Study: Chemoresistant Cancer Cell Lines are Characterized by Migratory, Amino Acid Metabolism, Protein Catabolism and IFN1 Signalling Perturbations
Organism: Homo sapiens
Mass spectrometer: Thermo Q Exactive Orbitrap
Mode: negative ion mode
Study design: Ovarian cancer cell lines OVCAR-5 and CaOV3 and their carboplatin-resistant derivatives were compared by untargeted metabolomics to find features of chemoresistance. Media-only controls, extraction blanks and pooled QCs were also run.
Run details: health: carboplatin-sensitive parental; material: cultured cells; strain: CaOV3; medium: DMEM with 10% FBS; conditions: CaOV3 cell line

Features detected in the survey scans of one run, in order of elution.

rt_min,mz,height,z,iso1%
10.02,233.0833,7.8e5,-,-
10.02,205.8215,7.7e5,-,-
10.02,494.7283,7.0e5,-,-
10.02,391.1362,5.3e5,-,-
10.04,89.0140,4.2e6,-,-
10.04,236.7585,1.9e6,-,-
10.04,407.7943,1.4e6,-,-
10.04,89.0028,7.6e5,-,-
10.04,292.7499,6.9e5,-,-
10.05,405.6587,1.0e6,-,-
10.05,585.2034,9.8e5,-,-
10.05,180.0662,7.0e5,-,-
10.05,114.0241,5.9e5,-,-
10.07,128.0249,5.1e6,-,-
10.07,89.0335,3.0e6,-,-
10.07,128.0510,2.4e6,-,-
10.07,187.0710,7.5e5,-,-
10.07,204.8379,6.2e5,-,-
10.07,470.0234,5.4e5,-,-
10.09,366.7855,2.8e6,-,-
10.09,405.7960,2.3e6,-,-
10.09,403.7980,1.9e6,-,-
10.09,327.8269,7.3e5,-,-
10.09,284.9399,6.3e5,-,-
10.10,206.8354,7.7e5,-,-
10.10,390.1328,7.5e5,-,-
10.12,323.8314,7.5e5,-,-
10.13,96.9695,9.4e5,-,-
10.13,199.1335,7.6e5,-,-
10.15,420.8404,3.7e6,-,-
10.15,89.0015,1.5e6,-,-
10.15,581.3738,1.3e6,-,-
10.15,221.7890,8.0e5,-,-
10.15,186.0538,7.6e5,-,-
10.16,150.0168,1.7e6,-,-
10.16,186.9223,8.6e5,-,-
10.16,159.8864,7.3e5,-,-
10.18,422.8392,2.0e6,-,-
10.19,685.1976,7.4e5,-,-
10.21,460.1934,9.3e5,-,-
